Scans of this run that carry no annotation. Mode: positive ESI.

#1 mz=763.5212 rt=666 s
97.0431|9%
98.0413|6%
101.0395|100%
102.0420|8%
102.0969|13%
149.1069|4%
158.9409|15%
226.9348|14%
293.1299|5%
347.2482|4%
383.3590|6%
384.3643|4%
477.2002|4%
511.4778|4%
559.5134|40%
560.5229|21%
760.0596|4%
760.4088|4%
760.5770|4%
760.6222|6%
761.5143|5%
761.6071|8%

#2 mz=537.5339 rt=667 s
281.2813|14%
282.2657|100%
283.2702|21%
299.2936|20%
300.2967|4%
537.5341|3%

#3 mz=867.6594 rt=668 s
90.9452|1%
97.0725|1%
158.9388|1%
226.9352|2%
559.5121|1%
560.5283|2%
585.3886|2%
611.5237|1%
769.6323|1%
797.6466|1%
799.6762|1%
800.6683|1%
864.7547|1%
865.6941|2%
865.7984|1%
867.6588|100%

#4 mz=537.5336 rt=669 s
281.2816|17%
282.2651|100%
283.2690|19%
299.2938|18%
300.2959|2%
537.5314|5%

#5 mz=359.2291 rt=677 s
158.9398|8%
159.0993|4%
165.0672|5%
245.1355|5%
315.1868|6%
357.1910|21%
359.2320|100%

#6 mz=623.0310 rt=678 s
158.9410|5%
226.9338|7%
289.9298|7%
311.9353|6%
331.9458|12%
351.9554|6%
356.3426|5%
371.9577|5%
393.9631|13%
413.9760|8%
415.9662|10%
455.9826|15%
457.9757|8%
475.9900|21%
477.9862|45%
478.9934|5%
540.0043|96%
541.0106|15%
558.0153|34%
559.0214|8%
606.6166|8%
623.0328|100%

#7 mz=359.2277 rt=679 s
90.9437|8%
158.9374|5%
187.0160|4%
357.1949|14%
359.2313|100%

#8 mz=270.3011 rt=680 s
83.0515|3%
128.1149|1%
148.0617|3%
159.0200|1%
184.1859|2%
186.1999|25%
187.2043|5%
226.2344|9%
254.2343|3%
268.2486|3%
270.3009|100%

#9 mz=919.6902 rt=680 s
157.0981|4%
215.1442|1%
226.9342|1%
246.1722|1%
293.0968|1%
309.2642|2%
310.2720|2%
323.2825|1%
625.2004|1%
849.6903|1%
916.6704|3%
917.1735|3%
917.6324|8%
918.1759|7%
919.6895|100%

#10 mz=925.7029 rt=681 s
237.0901|2%
921.7033|5%
922.6967|3%
923.7065|3%
925.7007|100%

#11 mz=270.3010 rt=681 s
85.0698|3%
100.0810|2%
102.0965|3%
135.0887|2%
144.9980|2%
184.1827|4%
186.1996|35%
187.2021|2%
204.0396|3%
226.2341|15%
230.1283|2%
254.2292|2%
268.2478|2%
270.3010|100%

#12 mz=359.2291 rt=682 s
90.9447|9%
107.0563|4%
157.0762|4%
158.9436|6%
289.1265|4%
291.1344|4%
295.1029|4%
357.1902|18%
359.2296|100%

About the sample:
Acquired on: maXis
This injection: run type: blank; method: C18 reverse phase, ESI positive, maXis
Dataset: Sarcophyton coral samples from Palau
MassIVE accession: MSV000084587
